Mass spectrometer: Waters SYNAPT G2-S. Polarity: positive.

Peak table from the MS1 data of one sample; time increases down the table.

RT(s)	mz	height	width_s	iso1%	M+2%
248	226.1437	5.0e2	77	-	-
248	284.0259	4.8e2	142	-	-
248	162.0915	4.5e2	40	-	-
248	644.4893	3.6e2	37	-	-
248	372.0649	3.6e2	89	-	-
248	820.7417	3.5e2	32	-	-
253	621.3930	5.5e2	97	-	-
253	817.6637	4.2e2	105	-	-
253	810.7547	4.1e2	25	-	-
253	256.2630	3.9e2	21	-	-
253	631.1056	3.9e2	107	-	-
253	431.0856	3.9e2	65	-	-
253	161.0962	3.2e2	32	-	-
256	286.3094	6.6e2	244	-	-
256	522.5937	6.2e2	203	-	-
256	230.1512	4.9e2	57	-	-
256	151.0967	4.8e2	32	-	-
256	261.1956	4.7e2	81	-	-
256	238.1802	4.4e2	45	-	-
256	119.0871	4.3e2	97	-	-
256	320.2935	4.3e2	89	-	-
256	393.2917	4.1e2	32	-	-
256	357.2376	4.0e2	53	-	-
256	825.7734	3.8e2	52	-	-
256	125.0596	3.2e2	40	-	-
261	152.1069	6.7e2	60	-	-
261	824.7596	6.6e2	85	-	-
261	193.1450	6.6e2	72	-	-
261	701.4044	6.3e2	154	-	-
261	324.3248	5.1e2	121	-	-
261	268.9781	5.1e2	94	-	-
261	376.3555	5.0e2	45	-	-
261	309.1891	4.8e2	45	-	-
261	393.2093	3.7e2	57	-	-
261	245.1377	2.8e2	42	-	-
264	461.1971	5.1e2	65	-	-
264	805.2388	5.0e2	85	-	-
264	753.2370	4.6e2	72	-	-
268	709.1232	6.0e2	151	-	-
268	198.9905	4.9e2	62	-	-
268	182.1726	3.9e2	42	-	-
268	291.9913	3.3e2	32	-	-
273	835.7483	4.8e2	179	-	-
273	290.0143	4.1e2	40	-	-
276	241.2724	7.2e2	64	-	-
276	233.1619	6.9e2	117	-	-
276	253.1428	5.6e2	135	-	-
276	149.0447	5.2e2	53	-	-
276	485.2980	4.9e2	21	-	-
276	388.2531	4.2e2	37	-	-
276	761.3824	3.8e2	57	-	-
276	838.7738	3.0e2	62	-	-
281	810.7476	6.8e2	97	-	-
281	848.7612	6.0e2	94	-	-
281	252.1696	4.9e2	78	-	-
281	313.3219	4.7e2	40	-	-
281	167.0332	3.9e2	53	-	-
281	358.0678	3.4e2	28	-	-
281	680.4771	3.3e2	42	-	-
281	665.4201	2.9e2	57	-	-
281	644.4553	2.8e2	32	-	-
281	411.1790	2.6e2	25	-	-
284	224.1284	7.1e2	102	-	-
284	782.7179	6.3e2	57	-	-
284	153.0907	5.0e2	60	-	-
284	282.2044	4.4e2	44	-	-
284	400.9830	4.2e2	41	-	-
284	101.0603	3.7e2	32	-	-
284	305.1845	3.2e2	42	-	-
284	435.3670	3.0e2	40	-	-
289	445.2900	6.8e2	85	-	-
289	477.2959	6.6e2	25	-	-
289	246.1272	6.0e2	64	-	-
289	231.2511	5.8e2	162	-	-
289	459.2730	4.3e2	40	-	-
289	496.4166	2.9e2	35	-	-
293	328.2120	6.8e2	45	-	-
293	365.1348	5.7e2	97	-	-
293	527.2435	5.4e2	90	-	-
293	362.3686	5.3e2	60	-	-
293	551.4993	4.7e2	35	-	-
293	820.7304	4.0e2	37	-	-
296	105.0336	7.4e2	190	-	-
296	269.9653	7.4e2	134	-	-
296	804.2347	7.2e2	65	-	-
296	235.1785	5.1e2	32	-	-
296	292.1894	3.9e2	49	-	-
296	489.0550	3.7e2	48	-	-
296	144.9817	3.3e2	69	-	-
301	178.1222	6.2e2	139	-	-
301	343.0118	5.1e2	21	-	-
301	319.1344	4.5e2	41	-	-
301	184.1813	4.3e2	65	-	-
301	780.7044	3.6e2	89	-	-
301	311.2687	2.6e2	33	-	-
305	170.1289	6.1e2	138	-	-
305	693.1764	5.8e2	109	-	-
305	311.2015	4.6e2	98	-	-
305	162.0084	4.3e2	45	-	-
305	312.3612	4.0e2	40	-	-
